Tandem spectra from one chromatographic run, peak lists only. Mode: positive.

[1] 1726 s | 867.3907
174.9341:264; 264.2657:229; 342.2108:229; 430.9125:241; 451.1905:252; 453.1662:9999;
454.1733:3176; 455.1679:1456; 456.1762:436; 508.4452:298

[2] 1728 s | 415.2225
91.0546:561; 107.0861:1416; 111.0448:561; 119.0862:9999; 120.0891:1122; 129.0921:926;
135.0806:1150; 171.1380:5107; 172.1424:645; 270.2782:3872

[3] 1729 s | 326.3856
92.0332:633; 107.0868:723; 132.0430:663; 133.0627:663; 170.0048:633; 170.0281:633;
184.2061:1747; 186.2207:9999; 187.2237:1988; 251.0485:633

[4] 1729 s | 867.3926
187.0813:288; 311.2588:366; 438.1993:274; 442.8719:301; 452.5428:274; 453.1684:9999;
454.1699:4365; 455.1677:1137; 456.1755:1816; 689.8561:274

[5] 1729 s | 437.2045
97.1000:2717; 140.9577:2392; 166.0644:2500; 223.0201:2282; 270.1217:2392; 270.2766:3261;
278.9888:2500; 303.1214:9999; 379.1906:2282; 408.0951:2392

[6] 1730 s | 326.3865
107.0807:449; 118.8464:584; 131.9824:562; 175.1551:606; 184.2072:1101; 186.2217:9999;
187.2221:1078; 191.1797:494; 251.7641:472; 268.1191:674

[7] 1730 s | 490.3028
104.1064:7587; 105.1119:1406; 137.0970:796; 146.9812:2307; 149.1325:663; 184.0735:2627;
285.2440:2944; 286.2435:1008; 431.2159:9999; 432.2206:1432

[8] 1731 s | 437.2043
110.0950:3380; 133.1017:3109; 138.1605:2838; 270.2802:7837; 271.2731:2838; 303.1206:9999;
304.1280:5541; 305.1208:2973; 321.1230:3109; 435.4352:2838

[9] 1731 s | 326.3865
124.1094:630; 140.0034:525; 182.0818:603; 184.2050:1732; 186.2217:9999; 187.2239:2282;
195.0948:603; 212.2337:577; 241.1436:551; 248.2466:630

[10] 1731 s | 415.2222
91.0549:700; 107.0841:586; 119.0856:9999; 120.0886:1756; 129.0921:757; 135.0808:1828;
171.1377:8559; 172.1428:857; 270.2784:6298; 271.2812:2199

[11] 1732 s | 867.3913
325.0610:482; 355.1831:247; 374.1399:294; 437.1925:647; 453.1670:9999; 454.1703:4235;
455.1687:1588; 456.1703:635; 490.2839:306; 704.1222:271

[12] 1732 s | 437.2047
107.9920:3037; 119.0871:3165; 121.0433:3290; 134.9684:3165; 135.0769:3037; 213.1471:2911;
271.2804:2911; 303.1217:9999; 304.1251:2911; 394.1435:3037

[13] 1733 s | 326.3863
98.9879:1050; 128.9351:959; 131.0044:1188; 144.0430:1096; 175.0078:1096; 184.2103:1918;
186.2217:9999; 187.2228:2602; 201.0235:1005; 222.0562:1005

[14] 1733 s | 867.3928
437.1917:486; 438.2029:217; 453.1664:9999; 454.1707:2763; 455.1702:1182; 456.1650:495

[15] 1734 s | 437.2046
167.0831:2214; 183.1564:1909; 206.0665:1985; 254.9000:1833; 301.1643:1833; 303.0302:1985;
303.1198:9999; 319.6710:1985; 379.1760:3283; 407.1798:2978

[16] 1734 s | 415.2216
107.0861:685; 117.0705:427; 119.0854:9999; 120.0880:575; 129.0592:397; 129.0905:625;
135.0800:1042; 171.1378:3523; 172.1411:893; 270.2784:2707

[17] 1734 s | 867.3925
241.0880:286; 386.1443:206; 423.1559:215; 437.1936:483; 438.1916:295; 453.1663:9999;
454.1697:3383; 455.1638:1987

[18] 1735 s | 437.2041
91.0536:1250; 107.0889:1478; 139.0758:1761; 151.1044:1365; 153.1273:1365; 155.0708:1478;
159.1188:1819; 303.1197:9999; 379.1703:2330; 392.3300:1307

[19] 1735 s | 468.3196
104.1070:2815; 111.1153:250; 125.0010:667; 152.8323:240; 184.0736:9999; 185.0758:1042;
237.1194:292; 258.1093:428; 285.2414:1074; 450.2995:355

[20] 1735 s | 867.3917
437.1934:372; 437.2097:202; 453.1667:9999; 454.1700:3088; 455.1677:1195

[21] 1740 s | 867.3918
453.1666:9999; 454.1710:2287; 455.1684:1222; 456.1689:305

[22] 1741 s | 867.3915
437.1953:202; 453.1673:9999; 454.1710:2531; 455.1691:1132

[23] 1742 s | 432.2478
107.0868:3188; 119.0862:9999; 120.0892:1748; 133.0643:3598; 135.0807:5683; 136.0818:848;
173.0768:976; 260.1099:694; 311.2940:6630; 312.2961:2339

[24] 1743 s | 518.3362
104.1068:2966; 105.1099:900; 124.9995:1300; 146.9851:1166; 184.0725:9999; 185.0769:1400;
209.0484:867; 258.1092:1333; 335.2459:1200; 456.2159:833

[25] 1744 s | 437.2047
117.8343:1398; 121.0434:1236; 150.1334:1236; 161.0936:1398; 171.1448:1183; 187.1277:1183;
269.0968:1344; 303.1218:9999; 304.1272:1720; 408.2198:1290

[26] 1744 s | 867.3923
453.1678:9999; 454.1704:2729; 455.1680:1176; 456.1674:272

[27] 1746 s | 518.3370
104.1058:2169; 146.9812:1691; 166.0605:446; 184.0734:9999; 185.0778:526; 335.2608:702;
402.2565:510; 479.2076:526; 500.3166:478; 501.3233:478

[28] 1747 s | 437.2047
119.0887:1992; 154.9998:954; 169.0394:954; 210.1911:913; 259.0957:1328; 285.0998:954;
303.1193:9999; 304.1221:2240; 340.2903:954; 403.7693:1037

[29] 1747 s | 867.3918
453.1674:9999; 454.1709:3120; 455.1676:1079

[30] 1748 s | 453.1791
93.0706:2007; 107.0883:1376; 110.9540:1152; 111.1165:1412; 135.1155:1376; 237.2198:1376;
280.2652:1376; 311.2573:9999; 312.2608:5019; 313.2698:1189

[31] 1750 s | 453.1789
109.0992:1288; 123.1193:1205; 135.1155:2849; 163.1464:1561; 184.0723:1096; 219.2099:1452;
237.2198:1369; 311.2566:9999; 312.2621:4821; 453.1726:1288

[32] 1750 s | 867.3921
311.2581:246; 453.1671:9999; 454.1710:3217; 455.1699:1080; 456.1696:302

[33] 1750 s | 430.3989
105.0668:379; 107.0858:902; 111.0441:742; 119.0859:4392; 120.0906:438; 133.0648:961;
135.0804:2411; 158.9630:354; 311.2947:9999; 312.2978:2326

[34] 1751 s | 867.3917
311.2593:314; 453.1671:9999; 454.1706:2424; 455.1674:1075; 456.1692:378

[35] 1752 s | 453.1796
95.0843:1217; 107.0874:900; 121.1017:1878; 149.1306:1561; 216.0634:900; 237.2187:2116;
280.2634:2829; 311.2575:9999; 312.2629:4577; 453.1731:1825

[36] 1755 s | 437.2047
95.0210:804; 111.1195:944; 119.0893:839; 146.9904:804; 259.0960:1224; 266.2538:909;
299.2612:1888; 303.1197:9999; 407.1864:1224; 408.1795:1224

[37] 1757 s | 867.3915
453.1677:9999; 454.1700:2937; 455.1681:1251; 456.1705:361

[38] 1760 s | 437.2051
120.0829:925; 175.0421:1918; 208.1381:1233; 226.0291:856; 259.0918:1335; 273.1063:890;
299.2583:1713; 303.1208:9999; 304.1305:2124; 337.1983:925

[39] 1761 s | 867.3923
453.1676:9999; 454.1713:2907; 455.1676:1338; 456.1680:236

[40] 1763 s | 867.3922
437.1828:240; 453.1668:9999; 454.1713:2705; 455.1686:1247; 456.1663:248

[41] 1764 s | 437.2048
95.0869:881; 119.0828:2272; 169.0479:1390; 184.0751:949; 259.0925:2373; 299.2623:1187;
303.1211:9999; 304.1245:1728; 305.1226:1017; 434.8049:916

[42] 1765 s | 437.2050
119.0883:826; 217.0748:826; 233.0803:793; 233.8549:826; 243.0988:1111; 246.1991:826;
299.2578:3649; 303.1196:9999; 304.1229:1587; 317.2018:826

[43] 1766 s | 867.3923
453.1682:9999; 454.1703:2285; 455.1676:1295; 456.1697:274

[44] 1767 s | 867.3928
453.1677:9999; 454.1704:2607; 455.1685:1060; 456.1712:282

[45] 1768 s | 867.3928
453.1675:9999; 454.1704:2228; 455.1677:1216; 456.1678:247

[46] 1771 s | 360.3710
91.0550:3486; 119.0870:724; 121.1001:724; 137.1342:670; 266.3056:858; 268.0084:670;
268.3004:9999; 269.3024:1501; 340.3644:778; 341.3433:724

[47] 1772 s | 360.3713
91.0532:3535; 92.0587:580; 109.1001:950; 136.1146:660; 149.0318:712; 268.3011:9999;
269.0445:660; 269.3048:1477; 270.3059:871; 358.3610:1081

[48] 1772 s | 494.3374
104.1072:1483; 125.0004:1165; 167.9796:604; 184.0736:9999; 185.0771:646; 249.1119:307;
259.1135:297; 311.2563:646; 435.1852:731; 436.1822:328

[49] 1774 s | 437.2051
135.0807:1479; 157.0641:1318; 159.0762:932; 169.0475:2636; 229.0865:1093; 237.0520:900;
243.1097:1029; 299.2569:1254; 303.1200:9999; 304.1256:1157

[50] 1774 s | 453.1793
121.1024:931; 125.0953:810; 155.0109:1711; 219.2125:1261; 280.2639:1771; 281.1423:810;
281.2658:1501; 311.2579:9999; 312.2604:1861; 313.2685:721

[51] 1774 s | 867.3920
452.2723:251; 453.1665:9999; 454.1710:3247; 455.1667:1130; 456.1713:257

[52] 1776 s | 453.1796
97.1034:1029; 104.1049:835; 119.0840:815; 135.1127:835; 136.1192:835; 155.0102:1048;
280.2651:1631; 311.2581:9999; 312.2624:3398; 453.1733:1515

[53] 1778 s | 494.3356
104.1067:2700; 124.9993:310; 126.0036:332; 167.9789:428; 183.9703:288; 184.0733:9999;
185.0764:1107; 258.1084:502; 311.2583:502; 435.1892:280

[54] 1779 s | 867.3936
311.2589:397; 452.2774:266; 453.1679:9999; 454.1701:2023; 455.1689:1012; 456.1688:352

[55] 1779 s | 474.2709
120.9679:2546; 145.9949:841; 195.0038:1495; 311.2561:5488; 312.2598:1401; 351.2503:1378;
352.2471:888; 413.2058:2196; 431.2167:9999; 432.2207:2313

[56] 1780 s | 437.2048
109.0295:714; 137.0202:571; 137.0807:524; 155.0671:571; 177.0865:571; 259.0943:952;
260.1002:976; 299.2560:642; 303.1196:9999; 304.1270:690

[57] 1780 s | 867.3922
311.2584:257; 437.1951:304; 452.2792:326; 453.1675:9999; 453.2826:208; 454.1704:3025;
455.1676:1236; 456.1663:238

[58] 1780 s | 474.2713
120.9661:1684; 145.9968:1203; 176.9942:1313; 195.0029:2866; 311.2579:6982; 312.2584:1728;
351.2497:1838; 413.2051:3413; 431.2158:9999; 432.2192:1838

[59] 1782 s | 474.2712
120.9671:2717; 195.0014:2656; 219.2048:892; 311.2570:7094; 312.2583:2324; 351.2516:996;
413.2056:4233; 431.2161:9999; 432.2189:2241; 433.2234:1058

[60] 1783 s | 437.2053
119.0841:546; 122.0098:620; 139.1226:620; 178.0587:546; 229.0788:744; 259.0957:1316;
297.2816:894; 299.2582:1191; 303.1203:9999; 304.1149:968

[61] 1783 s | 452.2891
109.1010:455; 123.1161:539; 135.1152:514; 155.0100:734; 173.0181:531; 219.2114:472;
280.2635:1214; 311.2579:9999; 312.2603:1888; 313.2616:573

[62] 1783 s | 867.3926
311.2591:241; 437.1935:349; 452.2786:460; 453.1684:9999; 454.1714:2663; 455.1684:1379;
456.1698:262

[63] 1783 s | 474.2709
120.9664:3425; 195.0001:2049; 311.2577:7201; 312.2640:775; 351.2497:2275; 413.2040:1850;
414.2115:1050; 431.2162:9999; 432.2228:2375; 433.2294:750

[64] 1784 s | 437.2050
119.0848:827; 121.0892:1266; 129.0536:982; 133.1039:672; 158.9707:672; 299.2593:1861;
303.1198:9999; 304.1229:1137; 405.2843:750; 410.3833:672

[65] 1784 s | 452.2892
95.0848:965; 121.1008:765; 124.0141:624; 135.1179:695; 137.1312:718; 155.0100:1472;
173.0228:765; 280.2627:2568; 311.2571:9999; 312.2623:2179

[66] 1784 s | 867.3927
311.2599:262; 452.2752:359; 453.1671:9999; 454.1685:2903; 455.1677:1007; 456.1748:258

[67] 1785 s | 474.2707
120.9657:1171; 195.0036:1004; 311.2567:4748; 312.2623:1632; 333.2425:857; 337.2770:774;
351.2507:1004; 413.2070:1067; 431.2169:9999; 432.2169:1548

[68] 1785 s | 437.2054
120.0878:1118; 143.0258:776; 149.1360:776; 259.0897:1335; 297.2834:932; 299.2575:1645;
303.1210:9999; 304.0588:776; 304.1232:2732; 320.9410:776

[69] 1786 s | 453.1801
98.9853:1225; 121.1033:1047; 123.1169:936; 124.0141:846; 237.2203:1047; 280.2638:1113;
281.2639:1025; 311.2576:9999; 312.2619:3586; 453.1853:980

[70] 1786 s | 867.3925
452.2734:235; 453.1675:9999; 454.1700:2939; 455.1679:1066

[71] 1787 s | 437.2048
113.0188:836; 119.0842:900; 159.0710:772; 177.1710:772; 268.2613:1672; 297.2835:1222;
299.2582:1897; 303.1207:9999; 304.1228:2284; 342.8840:772

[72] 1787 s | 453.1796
110.1033:788; 121.1050:978; 153.1297:883; 210.2254:788; 270.8834:788; 280.2597:2082;
281.2667:1009; 311.2586:9999; 312.2616:1640; 453.1799:1924

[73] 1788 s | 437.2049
120.0915:1506; 169.0504:690; 173.0199:711; 178.0534:607; 259.0868:858; 299.2564:2155;
300.2572:732; 303.1203:9999; 304.1254:1569; 407.1857:648

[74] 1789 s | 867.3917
453.1679:9999; 454.1704:2281; 455.1703:1155; 456.1678:296

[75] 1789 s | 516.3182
104.1075:9398; 146.9822:2925; 184.0737:1559; 279.0260:671; 311.2593:2903; 312.2627:935;
413.2104:720; 457.2325:9999; 458.2373:3022; 459.2405:1318

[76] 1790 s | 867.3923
453.1668:9999; 454.1704:2558; 455.1706:1016

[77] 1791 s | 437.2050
100.0767:857; 120.1024:1397; 121.0884:794; 153.0313:794; 169.0457:1238; 226.8126:1016;
259.0923:2159; 299.2599:3715; 303.1201:9999; 304.1244:1904

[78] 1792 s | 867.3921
453.1674:9999; 454.1696:2822; 455.1693:1202; 456.1746:426

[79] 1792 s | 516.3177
104.1064:6557; 105.1092:1612; 146.9805:5234; 158.9632:1075; 184.0728:4409; 207.0551:1147;
311.2624:1649; 413.1994:1470; 457.2333:9999; 458.2328:1290

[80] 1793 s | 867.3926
453.1676:9999; 454.1710:2651; 455.1683:1227; 456.1692:315

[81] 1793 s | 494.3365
104.1075:3842; 105.1114:391; 125.0006:839; 184.0731:9999; 185.0758:772; 258.1121:667;
311.2549:457; 435.1895:410; 437.1892:486; 476.3091:1115

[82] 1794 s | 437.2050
119.0843:1096; 157.0590:910; 243.0936:883; 259.0897:775; 299.2586:3770; 303.1202:9999;
304.1219:1471; 305.1242:775; 407.1852:883; 433.5081:883

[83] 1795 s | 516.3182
104.1062:2734; 146.9831:1324; 184.0753:9999; 201.0206:1025; 208.0290:1025; 248.1745:1025;
311.2560:2693; 457.2274:5297; 458.2384:1282; 459.2340:1324

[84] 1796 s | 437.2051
119.0886:1387; 144.0287:680; 169.0482:680; 210.1881:651; 259.0906:1303; 299.2595:1699;
303.1194:9999; 304.1230:3258; 305.9236:793; 309.1416:765

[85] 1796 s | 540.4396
115.0731:557; 146.9821:602; 154.0982:617; 197.0802:1400; 270.2784:9999; 271.2801:2048;
288.2918:964; 297.1694:1852; 337.2716:1431; 483.2437:1009

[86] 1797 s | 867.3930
453.1676:9999; 454.1711:3257; 455.1695:1178; 456.1723:290

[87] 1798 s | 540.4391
146.9797:958; 169.0853:575; 184.0741:1115; 197.0814:644; 200.9510:427; 270.2782:9999;
271.2841:845; 297.1704:1176; 337.2737:828; 522.4193:314

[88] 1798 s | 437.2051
119.0846:714; 157.0672:595; 169.0482:1468; 184.0724:595; 229.0831:754; 259.0960:1012;
268.2588:635; 299.2588:2301; 303.1196:9999; 304.1239:1626

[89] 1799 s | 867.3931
453.1670:9999; 454.1708:2654; 455.1700:1202; 456.1718:381

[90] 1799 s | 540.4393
104.1085:559; 115.0745:559; 146.9821:1175; 169.0855:1175; 184.0736:1063; 197.0812:1258;
270.2791:9999; 271.2822:2489; 297.1663:2224; 483.2489:1119

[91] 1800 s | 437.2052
137.1318:600; 169.0466:1183; 229.0840:964; 259.0933:1000; 260.0956:491; 268.2639:546;
299.2544:2947; 303.1194:9999; 304.1265:1928; 363.1957:509

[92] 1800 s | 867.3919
453.1671:9999; 454.1706:3076; 455.1685:1418; 456.1702:270

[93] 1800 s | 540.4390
115.0781:693; 146.9807:1484; 169.0860:610; 184.0747:763; 197.0815:929; 270.2793:9999;
271.2810:2010; 297.1669:1359; 337.2735:901; 483.2469:943

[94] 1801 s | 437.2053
119.0854:981; 135.0798:683; 153.0288:963; 169.0477:753; 243.1172:683; 259.0956:1068;
268.2607:595; 299.2567:1155; 303.1199:9999; 304.1245:1891

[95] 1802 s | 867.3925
453.1677:9999; 454.1692:2276; 455.1680:1009; 456.1662:225

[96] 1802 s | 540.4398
146.9809:2125; 169.0868:1514; 184.0726:2636; 197.0822:936; 241.1077:884; 270.2786:9999;
271.2816:1224; 272.2759:765; 297.1672:2041; 337.2751:1361

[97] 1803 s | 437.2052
138.0226:508; 157.0635:816; 169.0480:539; 201.0891:523; 229.0865:662; 259.0945:1600;
299.2586:1724; 303.1196:9999; 304.1235:2001; 407.1761:554

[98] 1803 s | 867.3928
453.1670:9999; 454.1706:2556; 455.1664:1052; 456.1706:223

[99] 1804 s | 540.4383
146.9814:3008; 169.0849:805; 184.0737:2224; 197.0807:1123; 270.2785:9999; 271.2864:1356;
297.1694:1716; 337.2738:1398; 483.2504:1165; 484.2471:1229

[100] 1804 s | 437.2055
120.0883:532; 155.0092:635; 169.0494:1219; 229.0851:506; 259.0959:1245; 299.2579:1478;
303.1196:9999; 303.1860:428; 304.1224:1725; 305.1182:467

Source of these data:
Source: Homo sapiens
Instrument: maXis
Sample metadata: material: sputum; clinical group: cystic fibrosis; method: maXis instrument, HPLC
Title: CF sputum HPLC CF v non-CF maxis
